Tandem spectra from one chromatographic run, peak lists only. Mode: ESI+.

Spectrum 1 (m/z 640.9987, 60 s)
[602.0223:100], [619.9700:20], [540.0072:18], [324.8864:16], [112.0851:14], [457.9850:14]
[492.8472:14], [474.7728:14], [578.9226:13], [480.8646:12], [513.0115:12], [336.0779:11]
[440.9402:11], [583.0197:11], [337.8227:11], [554.7449:11], [330.9264:11], [545.8330:10]

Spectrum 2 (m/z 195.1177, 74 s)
[135.0430:100], [107.0481:52], [152.9260:17], [136.0486:14], [105.0760:13], [170.1376:12]
[98.0589:12], [109.9845:11], [154.0724:11], [118.9444:11], [156.9617:11], [106.9418:10]
[174.9792:10], [86.9919:9], [149.0028:9], [164.9837:9], [146.9449:9], [113.9658:8]

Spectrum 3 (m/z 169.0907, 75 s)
[84.9598:100], [134.0057:14], [98.0626:13], [88.9931:11], [80.0496:11], [123.9455:11]
[126.0796:10], [102.9665:9], [111.9826:9], [123.9717:8], [148.9943:7], [120.9780:7]
[108.0673:6], [125.0749:6]

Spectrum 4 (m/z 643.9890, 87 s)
[602.0282:100], [603.0120:37], [549.7196:30], [472.3432:27], [555.8088:24], [473.9675:24]
[384.9264:21], [622.0182:21], [497.8825:20], [526.9338:20], [536.8151:20], [582.9512:20]
[542.0006:19], [301.0619:18], [437.4917:18], [438.3079:18], [285.9996:17], [394.9242:17]

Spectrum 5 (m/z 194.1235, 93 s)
[135.0430:100], [107.0513:60], [108.0474:13], [179.0518:12], [124.1101:11], [98.0594:11]
[131.0014:10], [129.0714:8], [152.9522:8], [168.9771:8], [133.0643:8], [123.9644:6]
[136.1010:6], [153.9452:6], [131.9164:6], [172.9436:5]

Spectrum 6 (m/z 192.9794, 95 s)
[135.0439:100], [84.9593:28], [107.0505:14], [83.9293:11], [191.0874:11], [123.0567:10]
[102.9452:9], [136.0454:9], [174.9866:9], [157.9511:8], [153.9976:8], [149.9475:7]
[122.9683:7], [164.9868:7], [108.0527:7], [144.9606:7], [160.9292:6], [170.9252:6]

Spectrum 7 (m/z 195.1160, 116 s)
[135.0433:100], [107.0492:62], [174.9725:17], [108.0537:13], [155.0361:12], [150.9130:10]
[126.0583:9], [149.0168:8], [110.9390:7], [166.9830:7], [98.0615:7], [153.1166:7]
[84.9492:7], [131.9745:7], [123.9707:6], [153.0672:6], [179.1070:6], [168.9745:6]

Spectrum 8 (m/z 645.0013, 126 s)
[507.8296:100], [643.3866:89], [284.8507:82], [602.0295:82], [603.0279:82], [361.9259:80]
[463.8297:78], [434.4466:75], [168.0063:71], [461.7223:71], [488.7484:67], [497.7954:62]
[623.0303:62], [111.0082:60], [412.8438:60], [480.8650:60], [546.9393:60], [423.8960:58]

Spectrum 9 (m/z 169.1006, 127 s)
[84.9594:100], [78.9961:18], [75.0120:13], [121.0844:10], [123.0811:9], [128.0092:9]
[122.0547:9], [102.9483:9], [109.0302:9], [96.9995:8], [119.0686:7], [150.0969:6]

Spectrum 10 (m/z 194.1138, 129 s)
[135.0440:100], [107.0487:46], [136.0475:26], [152.1096:12], [168.9257:11], [152.0737:9]
[194.1173:9], [154.9315:9], [132.9599:8], [180.9121:8], [150.0803:8], [149.0688:7]
[115.9415:7], [146.9709:7], [95.0655:6], [136.9568:6], [77.0388:6], [125.9861:6]

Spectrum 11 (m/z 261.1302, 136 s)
[261.1326:100], [219.0941:11], [138.9607:10], [197.9292:10], [174.9617:9], [207.0247:9]
[259.2070:9], [148.8522:8], [201.0743:8], [236.9493:8], [123.0257:7], [214.9260:7]
[159.9978:6], [231.1505:5], [188.1432:5]

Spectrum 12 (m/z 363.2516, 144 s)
[149.0237:100], [347.1696:21], [216.9464:18], [110.0697:15], [212.9958:14], [233.0526:14]
[84.9586:13], [133.0181:13], [204.0799:13], [178.0585:12], [184.9226:12], [139.0083:11]
[254.0328:11], [311.8494:11], [361.2312:11], [255.7281:11], [295.2064:11], [329.1013:11]

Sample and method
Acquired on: maXis
Run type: blank
Method: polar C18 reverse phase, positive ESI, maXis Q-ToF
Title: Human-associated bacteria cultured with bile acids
